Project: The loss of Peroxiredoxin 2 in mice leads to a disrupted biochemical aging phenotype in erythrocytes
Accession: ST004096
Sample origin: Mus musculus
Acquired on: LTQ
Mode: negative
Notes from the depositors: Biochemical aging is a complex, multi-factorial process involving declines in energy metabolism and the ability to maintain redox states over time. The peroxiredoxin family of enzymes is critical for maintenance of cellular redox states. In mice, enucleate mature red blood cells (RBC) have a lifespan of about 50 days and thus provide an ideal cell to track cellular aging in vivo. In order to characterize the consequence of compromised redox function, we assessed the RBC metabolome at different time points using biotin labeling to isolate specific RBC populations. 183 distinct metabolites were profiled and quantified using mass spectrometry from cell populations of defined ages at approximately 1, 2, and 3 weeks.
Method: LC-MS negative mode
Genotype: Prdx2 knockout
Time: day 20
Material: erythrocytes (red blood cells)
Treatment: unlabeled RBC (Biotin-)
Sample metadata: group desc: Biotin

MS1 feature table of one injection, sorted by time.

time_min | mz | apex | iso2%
5.83 | 745.4 | 2.4e3 | -
5.83 | 228.3 | 8.0e3 | -
5.83 | 507.3 | 6.6e3 | -
5.83 | 695.6 | 6.4e3 | -
5.83 | 358.7 | 6.1e3 | -
5.83 | 280.5 | 5.5e3 | -
5.83 | 677.7 | 5.4e3 | -
5.83 | 693.1 | 5.3e3 | -
5.83 | 678.9 | 5.1e3 | -
5.83 | 902.6 | 4.1e3 | -
5.83 | 176.4 | 3.8e3 | -
5.83 | 730.4 | 2.3e3 | -
5.84 | 632.8 | 1.3e4 | -
5.84 | 201.2 | 8.3e3 | -
5.84 | 442.5 | 6.4e3 | -
5.84 | 660.7 | 6.1e3 | -
5.84 | 597.0 | 5.9e3 | -
5.84 | 606.4 | 5.5e3 | -
5.84 | 535.7 | 5.1e3 | -
5.84 | 843.1 | 3.9e3 | -
5.84 | 378.4 | 3.9e3 | -
5.84 | 710.5 | 3.8e3 | -
5.84 | 508.6 | 3.7e3 | -
5.84 | 371.2 | 3.5e3 | -
5.84 | 433.4 | 3.1e3 | -
5.85 | 561.6 | 9.3e3 | -
5.85 | 694.1 | 9.2e3 | -
5.85 | 374.1 | 8.8e3 | -
5.85 | 507.6 | 6.6e3 | -
5.85 | 611.4 | 5.9e3 | -
5.85 | 425.5 | 5.8e3 | -
5.85 | 441.5 | 5.5e3 | -
5.85 | 772.6 | 4.9e3 | -
5.85 | 708.5 | 4.1e3 | -
5.85 | 616.7 | 3.8e3 | -
5.85 | 391.2 | 3.7e3 | -
5.85 | 901.7 | 3.5e3 | -
5.85 | 463.2 | 3.0e3 | -
5.86 | 680.6 | 1.1e4 | -
5.86 | 661.9 | 9.6e3 | -
5.86 | 805.6 | 9.4e3 | -
5.86 | 746.5 | 9.3e3 | -
5.86 | 463.7 | 6.1e3 | -
5.86 | 472.4 | 5.5e3 | -
5.86 | 412.7 | 5.0e3 | -
5.86 | 509.2 | 4.7e3 | -
5.86 | 707.3 | 4.3e3 | -
5.86 | 449.5 | 4.3e3 | -
5.86 | 394.2 | 3.5e3 | -
5.86 | 296.4 | 3.5e3 | -
5.86 | 426.4 | 3.3e3 | -
5.86 | 429.2 | 2.9e3 | -
5.86 | 385.2 | 2.3e3 | -
5.86 | 354.8 | 9.1e3 | -
5.86 | 315.3 | 7.5e3 | -
5.86 | 784.5 | 4.0e3 | -
5.86 | 400.7 | 3.8e3 | -
5.86 | 675.9 | 3.5e3 | -
5.86 | 247.2 | 2.9e3 | -
5.87 | 396.8 | 9.7e3 | -
5.87 | 872.1 | 7.4e3 | -
5.87 | 416.5 | 4.8e3 | -
5.87 | 797.6 | 4.1e3 | -
5.87 | 462.4 | 3.9e3 | -
5.87 | 363.3 | 3.6e3 | -
5.87 | 601.3 | 2.5e3 | -
5.87 | 335.4 | 2.4e3 | -
5.88 | 341.3 | 9.0e3 | -
5.88 | 519.6 | 8.5e3 | -
5.88 | 373.3 | 8.1e3 | -
5.88 | 464.4 | 7.7e3 | -
5.88 | 465.2 | 6.8e3 | -
5.88 | 394.8 | 4.9e3 | -
5.88 | 336.5 | 3.7e3 | -
5.88 | 844.5 | 2.6e3 | -
5.88 | 862.2 | 1.3e4 | 30
5.88 | 855.6 | 7.1e3 | -
5.88 | 348.4 | 6.6e3 | -
5.88 | 709.6 | 5.4e3 | -
5.88 | 721.8 | 5.2e3 | -
5.88 | 438.7 | 4.7e3 | -
5.88 | 618.4 | 4.4e3 | -
5.88 | 380.3 | 3.7e3 | -
5.88 | 192.2 | 2.8e3 | -
5.88 | 488.6 | 1.9e3 | -
5.89 | 187.2 | 1.2e4 | -
5.89 | 411.6 | 9.9e3 | -
5.89 | 779.1 | 9.8e3 | -
5.89 | 481.4 | 8.2e3 | -
5.89 | 859.1 | 7.6e3 | -
5.89 | 626.4 | 7.5e3 | -
5.89 | 379.3 | 5.1e3 | -
5.89 | 572.0 | 3.6e3 | -
5.89 | 611.0 | 3.6e3 | -
5.89 | 234.2 | 3.5e3 | -
5.89 | 642.7 | 3.4e3 | -
5.89 | 842.4 | 3.4e3 | -
5.89 | 583.3 | 2.9e3 | -
5.90 | 889.6 | 8.6e3 | -
5.90 | 130.2 | 5.4e3 | -
